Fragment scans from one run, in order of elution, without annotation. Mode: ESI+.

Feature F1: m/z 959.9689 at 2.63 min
[959.964,100.0%]
[833.698,11.7%]
[502.775,9.6%]
[957.970,9.6%]
[688.446,8.2%]
[941.502,7.9%]
[533.811,7.6%]
[781.747,7.5%]
[585.306,7.0%]
[327.085,6.9%]
[784.796,6.9%]
[877.240,6.8%]
[434.038,6.7%]
[423.912,6.3%]

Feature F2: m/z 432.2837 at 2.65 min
[415.256,100.0%]
[432.288,82.1%]
[368.888,34.0%]
[133.088,28.0%]
[175.110,23.2%]
[401.258,22.2%]
[355.027,21.7%]
[416.264,21.4%]
[408.363,21.2%]
[350.864,20.4%]
[388.890,19.9%]
[348.965,19.4%]
[221.137,19.1%]
[342.166,18.9%]

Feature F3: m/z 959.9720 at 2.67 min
[959.961,100.0%]
[771.628,13.5%]
[591.211,13.2%]
[958.008,12.7%]
[572.461,11.0%]
[668.403,10.1%]
[849.741,9.0%]
[776.034,8.1%]
[791.118,7.8%]
[941.115,7.7%]
[201.089,7.4%]
[773.359,7.2%]
[388.895,7.0%]
[805.629,6.6%]

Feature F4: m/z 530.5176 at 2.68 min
[459.293,100.0%]
[527.990,58.7%]
[463.691,56.3%]
[295.186,50.2%]
[202.102,46.0%]
[248.919,45.1%]
[460.287,45.1%]
[401.126,39.9%]
[446.874,39.9%]
[488.912,39.4%]
[133.088,39.0%]
[279.045,35.7%]
[277.086,34.3%]
[179.067,33.8%]

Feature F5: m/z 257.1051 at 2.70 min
[257.103,100.0%]
[138.031,52.6%]
[205.013,22.3%]
[239.153,20.4%]
[234.953,19.6%]
[204.069,18.9%]
[182.065,18.5%]
[147.033,17.9%]
[177.116,13.7%]
[133.081,12.4%]
[248.055,11.6%]
[132.957,11.4%]
[160.049,11.3%]
[193.020,10.7%]

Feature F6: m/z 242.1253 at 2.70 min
[191.080,100.0%]
[133.091,91.1%]
[105.013,82.2%]
[199.927,72.6%]
[193.071,70.9%]
[222.955,68.5%]
[225.017,51.6%]
[201.040,45.2%]
[194.068,44.3%]
[223.143,33.9%]
[175.058,30.6%]
[238.054,26.6%]
[191.106,15.3%]

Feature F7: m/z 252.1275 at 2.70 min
[234.953,100.0%]
[219.080,38.6%]
[193.064,31.9%]
[216.945,23.0%]
[210.067,17.8%]
[228.105,17.8%]
[235.160,16.9%]
[229.103,15.8%]
[252.125,15.7%]
[238.919,15.4%]
[242.136,14.5%]
[163.060,12.9%]
[194.075,12.6%]
[149.042,12.1%]

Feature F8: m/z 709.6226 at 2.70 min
[249.118,100.0%]
[250.124,10.2%]
[227.101,6.1%]
[679.837,5.9%]
[479.256,5.7%]
[370.887,5.4%]
[363.807,5.2%]
[234.073,5.2%]
[653.700,5.2%]
[166.079,4.8%]
[457.312,4.8%]
[587.353,4.8%]
[622.201,4.4%]
[621.488,4.1%]

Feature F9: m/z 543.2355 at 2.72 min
[497.226,100.0%]
[498.252,12.4%]
[507.499,12.2%]
[321.129,9.5%]
[507.539,9.4%]
[498.231,8.6%]
[233.071,8.4%]
[499.235,6.7%]
[499.053,6.2%]
[303.113,6.1%]
[519.007,5.9%]
[251.088,5.9%]
[440.354,5.0%]
[472.748,5.0%]

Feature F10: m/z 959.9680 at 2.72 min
[959.963,100.0%]
[554.708,11.6%]
[780.686,11.4%]
[537.780,9.7%]
[606.223,7.6%]
[793.544,7.4%]
[665.833,7.2%]
[801.377,6.9%]
[811.294,6.7%]
[772.347,6.6%]
[739.545,6.5%]
[209.126,6.4%]
[733.583,6.4%]
[958.032,6.3%]

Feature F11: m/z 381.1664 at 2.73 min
[381.167,100.0%]
[195.116,44.5%]
[365.251,34.8%]
[275.027,32.7%]
[213.086,32.0%]
[356.165,32.0%]
[356.908,28.1%]
[139.047,27.9%]
[221.032,23.5%]
[339.905,23.0%]
[356.100,23.0%]
[369.363,22.5%]
[262.175,21.7%]
[179.002,21.5%]

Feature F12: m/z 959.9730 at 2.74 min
[959.976,100.0%]
[362.788,15.3%]
[800.715,11.9%]
[504.947,11.2%]
[738.857,11.2%]
[718.745,10.2%]
[605.206,10.1%]
[731.774,9.5%]
[751.178,8.5%]
[885.582,8.5%]
[673.746,8.3%]
[888.002,8.0%]
[890.668,7.3%]
[433.938,6.8%]

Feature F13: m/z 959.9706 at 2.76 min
[959.974,100.0%]
[588.300,11.6%]
[630.418,9.4%]
[670.637,8.9%]
[183.068,7.2%]
[881.428,6.6%]
[726.966,6.0%]
[895.669,5.9%]
[586.736,5.6%]
[657.955,5.6%]
[616.275,5.3%]
[545.947,5.2%]
[922.012,5.1%]
[619.069,4.9%]

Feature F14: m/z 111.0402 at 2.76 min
[88.024,100.0%]
[79.018,65.9%]
[97.032,46.0%]
[91.027,24.5%]
[98.957,10.9%]
[79.090,8.6%]

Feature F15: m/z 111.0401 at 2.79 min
[98.512,100.0%]
[99.533,72.4%]
[100.034,22.5%]
[88.028,19.6%]

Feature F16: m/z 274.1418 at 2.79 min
[274.139,100.0%]
[272.135,33.7%]
[133.085,15.9%]
[219.079,15.2%]
[255.228,10.7%]
[198.097,10.6%]
[176.064,10.0%]
[251.117,9.4%]
[220.082,8.6%]
[154.073,8.5%]
[111.044,8.3%]
[220.111,8.2%]
[234.959,7.8%]
[255.069,7.8%]

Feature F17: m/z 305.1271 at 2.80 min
[282.125,100.0%]
[251.086,28.6%]
[233.069,26.0%]
[277.100,20.0%]
[189.045,14.0%]
[263.186,13.6%]
[305.123,13.0%]
[183.041,12.5%]
[285.237,12.5%]
[272.910,12.3%]
[208.056,11.9%]
[283.122,11.8%]
[288.932,11.4%]
[287.174,11.2%]

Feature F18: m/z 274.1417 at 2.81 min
[274.139,100.0%]
[257.249,80.5%]
[193.070,67.2%]
[214.930,43.4%]
[160.995,41.4%]
[192.969,36.7%]
[264.115,35.5%]
[254.958,35.2%]
[221.923,34.8%]
[247.086,33.2%]
[129.052,31.7%]
[228.072,30.1%]
[263.133,28.9%]
[269.273,26.2%]

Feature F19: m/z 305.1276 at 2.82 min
[282.121,100.0%]
[303.180,23.1%]
[207.057,22.0%]
[212.915,21.2%]
[278.098,20.9%]
[263.002,20.7%]
[242.090,16.0%]
[189.039,14.3%]

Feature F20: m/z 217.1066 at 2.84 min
[217.106,100.0%]
[175.119,13.6%]
[157.046,13.1%]
[192.981,12.5%]
[127.045,8.7%]
[198.986,5.4%]
[181.990,5.3%]

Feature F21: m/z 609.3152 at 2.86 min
[609.309,100.0%]
[363.289,19.5%]
[528.476,17.5%]
[389.842,16.1%]
[442.857,15.2%]
[392.903,14.5%]
[303.043,14.0%]
[398.854,13.6%]
[607.214,12.7%]
[553.009,12.3%]
[185.027,12.2%]
[548.327,11.8%]
[263.049,10.4%]
[362.833,9.3%]

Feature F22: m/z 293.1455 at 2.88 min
[293.144,100.0%]
[271.132,14.6%]
[233.069,4.5%]
[277.098,4.1%]
[227.104,3.4%]
[196.086,3.1%]
[89.060,2.6%]
[174.073,2.6%]
[249.116,2.5%]
[161.065,2.2%]
[133.085,1.9%]
[251.085,1.6%]
[189.047,1.6%]
[183.075,1.5%]

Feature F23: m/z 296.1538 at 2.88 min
[296.154,100.0%]
[294.146,13.0%]
[263.105,4.9%]
[184.071,4.4%]
[230.931,4.0%]
[251.112,3.7%]
[241.110,3.6%]
[209.049,3.5%]
[120.084,3.3%]
[203.062,3.1%]
[147.024,2.8%]
[248.938,2.8%]
[272.130,2.8%]
[275.025,2.8%]

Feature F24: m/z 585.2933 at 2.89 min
[585.289,100.0%]
[583.298,14.2%]
[551.756,4.8%]
[532.762,4.7%]
[428.084,4.4%]
[456.841,4.3%]
[425.101,4.3%]
[464.044,4.3%]
[119.084,4.1%]
[461.891,4.0%]
[528.850,3.6%]
[181.050,3.3%]
[375.206,3.1%]
[387.063,3.0%]

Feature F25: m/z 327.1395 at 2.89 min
[304.133,100.0%]
[277.097,27.1%]
[321.124,18.6%]
[189.039,14.5%]
[230.933,10.1%]
[251.081,9.9%]
[290.888,8.4%]
[185.071,8.3%]
[304.297,8.3%]
[282.116,7.8%]
[297.904,6.9%]
[233.074,6.8%]
[315.069,6.5%]
[259.326,6.0%]

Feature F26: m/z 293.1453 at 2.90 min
[293.145,100.0%]
[271.136,23.5%]
[277.101,9.8%]
[274.919,7.2%]
[233.082,5.8%]
[178.119,5.7%]
[247.085,5.7%]
[89.061,5.6%]
[183.081,5.1%]
[101.064,4.9%]
[207.070,4.6%]
[189.044,4.5%]
[239.151,4.5%]
[255.168,4.5%]

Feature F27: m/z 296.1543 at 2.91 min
[296.150,100.0%]
[216.121,24.8%]
[219.103,18.1%]
[269.914,15.4%]
[123.127,14.9%]
[294.141,14.5%]
[110.070,13.7%]
[285.904,13.5%]
[263.105,13.3%]
[165.161,11.6%]
[276.940,9.3%]
[233.067,8.4%]
[223.825,7.6%]
[195.208,3.6%]

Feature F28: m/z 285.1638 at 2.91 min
[253.928,100.0%]
[177.115,98.3%]
[85.043,97.3%]
[283.180,86.9%]
[239.166,82.6%]
[239.142,66.1%]
[187.075,65.2%]
[205.143,60.0%]
[186.902,59.1%]
[202.114,54.8%]
[194.909,48.7%]
[243.029,39.1%]
[219.135,32.2%]
[128.984,24.3%]

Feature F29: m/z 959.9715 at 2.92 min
[959.963,100.0%]
[735.989,14.3%]
[450.931,9.9%]
[451.753,9.4%]
[477.160,9.3%]
[957.983,7.9%]
[584.968,7.3%]
[861.276,7.3%]
[839.873,7.1%]
[921.989,7.1%]
[615.017,7.0%]
[849.748,7.0%]
[657.962,6.1%]
[519.237,5.8%]

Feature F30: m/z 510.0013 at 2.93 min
[507.493,100.0%]
[507.995,67.8%]
[498.492,60.0%]
[325.056,37.2%]
[418.426,35.3%]
[216.958,33.4%]
[137.010,30.9%]
[394.108,30.3%]
[421.204,30.3%]
[437.321,29.3%]
[412.948,26.8%]
[212.919,26.5%]
[317.934,26.5%]
[436.156,26.5%]

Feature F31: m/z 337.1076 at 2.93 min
[337.104,100.0%]
[147.930,39.3%]
[319.017,26.9%]
[335.188,26.6%]
[272.908,21.4%]
[118.095,18.9%]
[202.102,18.9%]
[281.220,18.9%]
[335.159,18.3%]
[305.024,16.5%]
[299.982,15.8%]
[312.932,12.9%]
[270.931,11.9%]
[335.368,11.9%]

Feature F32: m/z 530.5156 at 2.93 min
[507.508,100.0%]
[479.413,50.6%]
[508.510,38.0%]
[437.322,32.8%]
[333.828,32.2%]
[518.017,31.9%]
[288.974,31.6%]
[222.151,30.1%]
[510.013,29.4%]
[528.238,26.4%]
[510.491,26.1%]
[519.062,26.1%]
[490.751,25.5%]
[453.966,25.1%]

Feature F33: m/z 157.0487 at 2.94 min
[157.048,100.0%]
[85.963,10.8%]
[139.051,10.0%]
[97.959,9.7%]
[116.987,7.7%]
[142.981,7.1%]
[101.952,3.3%]

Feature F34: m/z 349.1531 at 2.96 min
[326.148,100.0%]
[251.079,35.9%]
[277.097,33.5%]
[233.067,26.2%]
[327.148,17.4%]
[207.054,11.5%]
[321.122,9.8%]
[303.109,9.3%]
[326.650,8.9%]
[229.139,7.9%]
[245.882,6.7%]
[315.661,6.1%]
[331.170,6.1%]
[129.061,6.0%]

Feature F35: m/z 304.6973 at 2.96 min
[133.087,100.0%]
[89.058,82.1%]
[221.148,57.7%]
[177.111,53.3%]
[303.191,40.4%]
[134.091,28.9%]
[277.911,28.9%]
[89.089,28.0%]
[286.936,27.5%]
[239.146,25.3%]
[215.068,23.1%]
[230.931,20.6%]
[276.118,20.3%]
[259.094,19.5%]

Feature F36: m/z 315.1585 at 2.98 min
[315.158,100.0%]
[89.059,15.6%]
[133.090,13.0%]
[177.108,11.3%]
[233.068,9.4%]
[277.094,9.0%]
[225.956,8.2%]
[207.056,7.7%]
[227.104,7.3%]
[301.913,7.0%]
[251.078,6.6%]
[307.177,6.6%]
[249.121,5.9%]
[116.985,5.4%]

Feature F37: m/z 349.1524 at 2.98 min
[326.151,100.0%]
[233.073,38.1%]
[308.912,35.6%]
[277.100,28.3%]
[101.057,26.5%]
[321.875,25.3%]
[305.186,23.7%]
[322.003,22.1%]
[113.035,20.1%]
[199.089,19.6%]
[299.902,18.3%]
[321.122,18.0%]
[257.061,17.6%]
[308.186,17.6%]

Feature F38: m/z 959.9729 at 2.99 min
[959.967,100.0%]
[922.015,17.9%]
[469.933,13.7%]
[717.217,12.9%]
[202.057,11.5%]
[675.705,10.7%]
[825.942,10.7%]
[447.878,10.5%]
[498.490,9.4%]
[903.095,9.1%]
[273.021,9.0%]
[817.404,8.9%]
[657.965,8.6%]
[790.024,8.4%]

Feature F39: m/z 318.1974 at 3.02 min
[133.086,100.0%]
[89.059,67.4%]
[177.113,53.9%]
[199.127,11.3%]
[221.139,10.6%]
[283.174,8.8%]
[155.098,8.5%]
[164.107,7.0%]
[190.119,7.0%]
[102.067,6.6%]
[90.060,5.6%]
[131.068,5.5%]
[195.120,5.5%]
[239.151,5.3%]

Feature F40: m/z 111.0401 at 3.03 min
[96.009,100.0%]
[87.007,69.5%]
[88.021,66.7%]
[91.005,45.7%]
[91.025,41.9%]

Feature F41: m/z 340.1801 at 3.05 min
[340.180,100.0%]
[316.159,3.6%]
[338.174,3.6%]
[338.672,3.5%]
[187.152,3.2%]
[294.893,3.2%]
[311.895,3.0%]
[89.067,3.0%]
[134.120,3.0%]
[156.071,3.0%]
[228.044,2.8%]
[329.185,2.7%]
[222.032,2.6%]
[255.068,2.5%]

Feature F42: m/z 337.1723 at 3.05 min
[337.173,100.0%]
[89.070,16.6%]
[329.187,15.7%]
[133.086,12.2%]
[315.150,9.2%]
[240.106,7.6%]
[185.046,7.0%]
[177.112,6.8%]
[210.113,6.3%]
[239.155,6.3%]
[188.105,5.7%]
[208.063,5.5%]
[299.921,5.3%]
[161.063,5.2%]

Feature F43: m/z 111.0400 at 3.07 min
[98.512,100.0%]
[90.527,57.4%]
[88.023,38.3%]
[99.535,30.0%]
[99.012,26.1%]

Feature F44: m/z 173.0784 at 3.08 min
[173.080,100.0%]
[100.990,16.7%]
[154.083,14.7%]
[156.954,12.5%]

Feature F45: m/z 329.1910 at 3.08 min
[310.090,100.0%]
[165.063,37.9%]
[329.195,28.0%]
[212.987,24.5%]
[215.058,23.8%]
[207.099,23.1%]
[216.112,22.9%]
[320.263,22.9%]
[299.907,21.9%]
[313.926,20.8%]
[168.100,19.4%]
[245.011,19.4%]
[272.060,19.2%]
[218.094,18.9%]

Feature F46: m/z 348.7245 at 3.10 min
[133.086,100.0%]
[89.059,92.5%]
[177.114,54.1%]
[327.202,23.5%]
[283.174,22.7%]
[221.140,21.9%]
[265.161,17.2%]
[144.077,15.8%]
[107.068,15.1%]
[199.131,14.8%]
[134.091,14.6%]
[340.215,14.1%]
[178.116,12.8%]
[243.154,11.8%]

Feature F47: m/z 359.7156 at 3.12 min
[89.059,100.0%]
[337.170,75.5%]
[166.093,73.6%]
[177.113,62.3%]
[263.081,62.3%]
[133.091,59.3%]
[189.043,55.4%]
[287.146,44.0%]
[210.114,41.9%]
[315.156,40.7%]
[331.220,39.2%]
[196.092,38.9%]
[232.129,38.3%]
[175.093,33.5%]

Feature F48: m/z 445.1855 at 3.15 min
[445.190,100.0%]
[443.235,53.1%]
[400.665,48.9%]
[131.053,34.8%]
[378.157,34.5%]
[324.919,32.6%]
[187.044,31.5%]
[120.083,30.6%]
[251.079,26.1%]
[386.882,25.9%]
[289.124,25.6%]
[352.780,24.2%]
[400.165,23.6%]
[403.126,23.6%]

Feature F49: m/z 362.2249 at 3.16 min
[133.086,100.0%]
[89.060,63.3%]
[177.111,38.7%]
[283.177,12.3%]
[134.089,10.7%]
[199.129,7.1%]
[131.069,6.6%]
[265.164,6.4%]
[239.151,6.1%]
[151.096,5.6%]
[178.113,4.8%]
[175.099,4.7%]
[164.114,4.5%]
[80.053,4.3%]

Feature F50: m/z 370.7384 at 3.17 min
[133.086,100.0%]
[89.061,93.9%]
[177.113,61.2%]
[221.136,21.6%]
[155.098,20.3%]
[166.094,18.1%]
[124.081,17.2%]
[327.206,14.1%]
[102.069,12.3%]
[317.156,12.3%]
[199.141,12.2%]
[239.146,11.9%]
[284.854,11.7%]
[238.900,11.4%]

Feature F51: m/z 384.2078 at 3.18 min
[384.204,100.0%]
[133.087,18.3%]
[211.123,12.5%]
[381.704,8.8%]
[373.729,8.7%]
[303.140,7.8%]
[209.103,7.7%]
[330.877,7.6%]
[124.088,6.4%]
[151.049,6.2%]
[283.173,6.1%]
[374.359,6.0%]
[219.076,5.7%]
[359.255,5.2%]

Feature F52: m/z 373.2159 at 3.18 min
[89.060,100.0%]
[133.083,51.5%]
[288.866,41.3%]
[309.203,38.3%]
[265.161,37.9%]
[311.117,32.8%]
[269.150,31.5%]
[351.066,30.6%]
[308.914,30.2%]
[198.954,29.8%]
[177.123,28.1%]
[189.084,23.0%]
[215.111,23.0%]
[212.031,22.6%]

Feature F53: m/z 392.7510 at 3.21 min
[133.087,100.0%]
[177.112,72.1%]
[89.060,60.6%]
[221.139,20.4%]
[199.126,15.1%]
[188.103,14.6%]
[166.088,14.0%]
[384.235,12.5%]
[283.174,12.3%]
[195.125,8.4%]
[327.204,8.1%]
[131.069,8.0%]
[265.168,7.5%]
[384.737,7.1%]

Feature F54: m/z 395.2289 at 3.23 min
[133.087,100.0%]
[89.060,96.5%]
[177.113,67.2%]
[283.176,46.1%]
[395.229,23.9%]
[90.065,22.6%]
[188.104,19.2%]
[232.131,18.5%]
[166.090,17.3%]
[299.912,15.6%]
[384.736,14.6%]
[375.205,12.7%]
[134.090,12.3%]
[254.153,11.9%]

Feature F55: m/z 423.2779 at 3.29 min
[133.088,100.0%]
[417.239,72.7%]
[89.058,57.4%]
[232.130,34.9%]
[177.108,26.3%]
[277.100,23.2%]
[274.194,22.4%]
[239.145,20.8%]
[295.689,20.0%]
[309.212,19.7%]
[328.169,18.6%]
[399.193,18.3%]
[363.917,18.1%]
[82.987,17.6%]

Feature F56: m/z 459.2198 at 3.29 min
[436.211,100.0%]
[425.718,86.4%]
[134.092,71.2%]
[425.209,64.2%]
[277.094,58.8%]
[424.867,50.6%]
[457.149,50.2%]
[392.985,46.9%]
[438.194,46.5%]
[251.083,45.7%]
[388.774,45.3%]
[435.827,44.8%]
[233.072,42.0%]
[279.976,42.0%]

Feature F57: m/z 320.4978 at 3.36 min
[233.070,100.0%]
[277.098,68.2%]
[251.082,67.0%]
[262.131,64.5%]
[240.112,57.6%]
[207.056,50.8%]
[249.118,34.8%]
[174.074,27.0%]
[189.043,26.8%]
[196.087,25.1%]
[89.060,21.4%]
[152.062,21.0%]
[215.059,19.9%]
[219.120,16.8%]

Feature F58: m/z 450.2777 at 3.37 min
[133.086,100.0%]
[89.060,61.1%]
[177.113,51.5%]
[221.139,17.3%]
[199.125,12.4%]
[283.178,10.6%]
[155.098,9.8%]
[131.069,8.5%]
[175.098,7.6%]
[102.068,7.4%]
[239.150,6.7%]
[265.169,6.7%]
[87.042,5.6%]
[117.092,4.7%]

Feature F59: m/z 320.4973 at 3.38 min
[218.096,100.0%]
[233.071,70.1%]
[251.074,62.8%]
[89.060,62.4%]
[262.124,56.5%]
[189.043,51.6%]
[187.904,42.5%]
[196.095,42.5%]
[240.112,37.2%]
[295.299,36.8%]
[232.934,32.6%]
[207.056,32.3%]
[308.883,32.3%]
[284.139,31.6%]

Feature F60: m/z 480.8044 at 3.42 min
[133.086,100.0%]
[177.113,82.8%]
[89.060,71.6%]
[221.140,28.9%]
[188.103,16.1%]
[472.286,15.7%]
[131.071,14.7%]
[232.127,13.3%]
[283.174,12.5%]
[199.130,10.6%]
[102.067,10.4%]
[239.143,9.9%]
[90.064,9.7%]
[480.806,9.5%]

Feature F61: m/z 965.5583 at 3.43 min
[965.547,100.0%]
[962.615,5.1%]
[858.588,3.5%]
[922.012,3.0%]
[811.334,2.9%]
[311.107,2.6%]
[309.105,2.6%]
[513.286,2.4%]
[733.256,2.4%]
[482.935,2.4%]
[405.261,2.0%]
[502.934,2.0%]
[825.881,2.0%]
[776.065,2.0%]

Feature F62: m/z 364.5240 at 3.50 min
[89.060,100.0%]
[233.070,81.6%]
[251.080,57.6%]
[189.045,52.8%]
[277.095,50.8%]
[221.139,49.6%]
[262.123,48.8%]
[133.084,48.7%]
[271.127,48.6%]
[218.098,45.6%]
[240.110,40.2%]
[196.086,29.9%]
[134.089,27.0%]
[166.087,26.7%]

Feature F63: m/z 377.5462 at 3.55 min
[133.087,100.0%]
[89.060,71.0%]
[177.113,35.2%]
[221.141,30.1%]
[283.176,16.7%]
[87.046,11.6%]
[327.202,10.0%]
[178.117,9.7%]
[239.147,9.5%]
[175.085,9.3%]
[111.074,8.6%]
[175.101,8.5%]
[371.238,8.4%]
[91.073,7.4%]

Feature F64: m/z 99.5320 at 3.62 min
[99.005,100.0%]

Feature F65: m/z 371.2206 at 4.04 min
[371.217,100.0%]
[285.171,28.5%]
[199.122,25.6%]
[192.113,16.0%]
[106.065,15.3%]
[311.149,9.7%]
[226.104,6.1%]
[225.103,5.8%]
[312.146,5.8%]
[368.856,5.6%]
[182.106,4.5%]
[286.171,4.5%]
[349.418,4.3%]
[213.106,4.1%]

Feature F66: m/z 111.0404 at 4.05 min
[79.018,100.0%]
[88.024,69.3%]
[74.990,22.6%]
[99.023,13.4%]
[99.856,8.1%]

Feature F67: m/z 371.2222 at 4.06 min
[371.222,100.0%]
[199.126,37.3%]
[106.065,34.6%]
[369.295,31.9%]
[148.055,28.1%]
[296.835,27.4%]
[311.378,23.8%]
[285.169,21.4%]
[147.941,21.1%]
[214.184,19.3%]
[323.126,19.3%]
[345.233,18.9%]
[203.948,18.2%]
[252.978,17.7%]

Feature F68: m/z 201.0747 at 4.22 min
[201.072,100.0%]
[97.968,9.3%]
[125.964,6.5%]
[182.930,1.8%]

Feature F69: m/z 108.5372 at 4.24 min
[97.028,100.0%]
[88.030,34.6%]
[91.027,22.9%]
[105.999,7.9%]

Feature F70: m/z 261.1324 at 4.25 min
[261.130,100.0%]
[211.957,12.1%]
[184.944,7.2%]
[243.241,5.5%]
[245.083,5.4%]
[202.062,5.3%]
[207.932,5.2%]

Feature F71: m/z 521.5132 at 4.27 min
[507.495,100.0%]
[498.486,60.4%]
[133.083,20.5%]
[498.979,20.5%]
[508.004,18.9%]
[395.488,18.2%]
[510.499,17.7%]
[519.334,17.5%]
[350.931,17.4%]
[107.079,16.8%]
[177.049,16.8%]
[341.975,16.3%]
[518.273,16.3%]
[350.967,16.1%]

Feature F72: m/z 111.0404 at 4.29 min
[102.034,100.0%]
[109.037,93.9%]
[88.025,92.3%]
[91.028,92.3%]
[97.029,85.5%]
[79.017,83.2%]
[78.001,64.9%]
[74.972,63.3%]
[96.010,30.5%]

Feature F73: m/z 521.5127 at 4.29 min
[507.500,100.0%]
[514.702,31.3%]
[330.953,28.7%]
[321.942,27.7%]
[251.074,27.1%]
[234.086,22.7%]
[454.274,22.5%]
[498.481,21.3%]
[275.096,20.1%]
[233.080,19.9%]
[133.083,19.5%]
[476.821,17.9%]
[238.053,17.5%]
[415.792,17.5%]

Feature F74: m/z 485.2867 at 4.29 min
[485.286,100.0%]
[177.119,31.1%]
[300.687,29.2%]
[464.878,27.5%]
[417.228,23.7%]
[432.802,23.4%]
[187.125,23.2%]
[103.074,20.9%]
[350.862,20.2%]
[369.378,19.8%]
[141.046,19.6%]
[467.333,18.6%]
[396.847,18.5%]
[405.854,17.3%]

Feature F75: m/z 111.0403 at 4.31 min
[79.020,100.0%]
[88.022,66.6%]
[101.036,43.3%]
[100.033,34.7%]
[102.034,33.7%]
[99.014,32.7%]
[82.998,29.6%]
[97.030,21.3%]
[81.936,12.7%]
[99.866,10.1%]

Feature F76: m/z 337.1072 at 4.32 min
[337.104,100.0%]
[225.854,16.3%]
[328.925,13.7%]
[266.863,13.0%]
[202.116,12.3%]
[183.034,12.2%]
[187.113,11.9%]
[258.911,10.7%]
[335.170,10.2%]
[280.080,10.1%]
[335.228,10.1%]
[272.891,9.4%]
[207.053,9.3%]
[335.257,7.4%]

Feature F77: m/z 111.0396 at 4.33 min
[97.028,100.0%]
[88.023,69.9%]
[79.021,64.4%]
[99.015,41.5%]
[90.023,31.8%]
[102.035,27.0%]
[79.073,11.8%]
[90.983,10.7%]

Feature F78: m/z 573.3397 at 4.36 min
[573.332,100.0%]
[103.076,12.9%]
[147.101,12.5%]
[133.088,10.7%]
[177.112,10.6%]
[571.376,10.3%]
[570.835,10.2%]
[283.164,9.1%]
[228.150,7.7%]
[413.806,7.0%]
[311.262,6.8%]
[129.089,6.8%]
[117.094,6.7%]
[276.184,6.7%]

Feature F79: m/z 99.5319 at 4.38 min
[88.023,100.0%]
[97.029,91.8%]
[79.017,73.8%]

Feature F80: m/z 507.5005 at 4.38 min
[498.496,100.0%]
[505.340,23.2%]
[382.851,22.5%]
[364.843,21.1%]
[371.896,19.5%]
[206.056,19.2%]
[95.082,19.0%]
[265.107,18.0%]
[377.882,17.5%]
[499.504,17.1%]
[286.350,16.9%]
[434.877,16.4%]
[316.912,16.2%]
[387.045,16.1%]

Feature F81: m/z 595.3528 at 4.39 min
[595.351,100.0%]
[103.075,25.0%]
[147.099,18.3%]
[592.866,15.1%]
[89.059,10.7%]
[117.094,9.6%]
[227.157,8.6%]
[484.811,8.3%]
[356.123,8.2%]
[588.881,7.9%]
[184.113,7.7%]
[331.044,7.7%]
[550.977,7.3%]
[253.162,6.6%]

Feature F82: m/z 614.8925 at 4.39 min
[103.076,100.0%]
[614.886,69.9%]
[117.090,43.6%]
[597.320,33.6%]
[133.085,32.0%]
[263.069,30.9%]
[562.757,29.3%]
[180.109,28.2%]
[465.264,26.8%]
[250.181,26.3%]
[283.184,26.3%]
[435.258,26.3%]
[367.228,26.0%]
[535.993,23.6%]

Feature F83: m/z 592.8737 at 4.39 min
[103.076,100.0%]
[147.106,69.6%]
[133.088,48.9%]
[376.119,47.5%]
[367.263,44.6%]
[592.881,43.1%]
[320.884,38.8%]
[517.257,38.0%]
[158.094,36.2%]
[591.316,35.9%]
[586.551,34.1%]
[495.309,32.3%]
[590.161,30.4%]
[196.126,30.1%]

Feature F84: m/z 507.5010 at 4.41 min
[507.502,100.0%]
[498.489,26.6%]
[490.989,19.0%]
[374.138,18.4%]
[446.289,13.2%]
[471.798,13.2%]
[303.998,13.0%]
[489.491,12.6%]
[247.937,12.3%]
[492.270,12.3%]
[351.362,11.7%]
[312.841,11.6%]
[354.824,11.5%]
[95.008,11.2%]

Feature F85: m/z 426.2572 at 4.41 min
[263.870,100.0%]
[332.996,80.8%]
[129.087,78.4%]
[390.017,78.4%]
[403.233,78.4%]
[388.896,74.4%]
[162.969,73.6%]
[246.159,69.6%]
[249.105,68.0%]
[306.204,66.4%]
[418.368,66.4%]
[191.103,65.6%]
[329.049,63.2%]
[407.328,60.8%]

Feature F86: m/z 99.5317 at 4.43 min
[79.018,100.0%]
[89.027,75.9%]
[82.013,66.7%]
[88.024,65.2%]
[97.008,44.7%]

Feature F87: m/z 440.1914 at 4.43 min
[440.191,100.0%]
[431.207,24.5%]
[186.993,14.1%]
[191.132,13.1%]
[367.025,13.1%]
[248.994,12.8%]
[189.166,12.4%]
[431.687,12.2%]
[275.003,10.6%]
[313.159,9.9%]
[133.087,9.2%]
[89.057,8.9%]
[172.112,8.9%]
[273.162,8.9%]

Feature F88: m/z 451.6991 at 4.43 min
[440.188,100.0%]
[441.188,29.8%]
[440.687,25.7%]
[431.184,19.2%]
[349.004,18.0%]
[89.058,17.5%]
[398.487,15.4%]
[441.697,15.4%]
[218.165,15.0%]
[412.241,13.9%]
[393.179,13.3%]
[103.084,12.4%]
[357.250,12.4%]
[99.083,12.0%]

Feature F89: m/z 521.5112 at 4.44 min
[507.501,100.0%]
[498.485,29.4%]
[499.000,25.6%]
[500.008,23.8%]
[507.995,21.9%]
[518.990,21.5%]
[301.875,19.7%]
[253.952,19.2%]
[509.994,18.1%]
[455.527,17.9%]
[510.504,17.9%]
[519.308,17.7%]
[365.832,16.3%]
[459.211,16.3%]

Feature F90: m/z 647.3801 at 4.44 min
[647.389,100.0%]
[453.343,95.3%]
[235.154,70.7%]
[401.807,54.9%]
[181.053,52.3%]
[594.390,50.6%]
[544.817,48.9%]
[448.678,47.7%]
[644.008,43.4%]
[351.231,43.0%]
[629.900,41.3%]
[645.343,40.4%]
[567.277,40.0%]
[582.465,38.7%]

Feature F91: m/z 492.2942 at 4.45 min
[492.290,100.0%]
[103.077,25.0%]
[147.103,20.3%]
[117.093,15.8%]
[489.821,15.3%]
[391.192,12.7%]
[489.784,12.6%]
[191.130,10.8%]
[249.169,8.9%]
[490.273,8.7%]
[118.093,8.3%]
[85.065,8.1%]
[253.160,7.9%]
[490.328,7.7%]

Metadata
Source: Homo sapiens
Mass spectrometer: maXis
Sample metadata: extract: ethanol-water 1:1; method: C18 reverse phase, ESI positive, maXis; material: facial skin swab; clinical group: healthy
Data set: Shiseido skin samples
Accession: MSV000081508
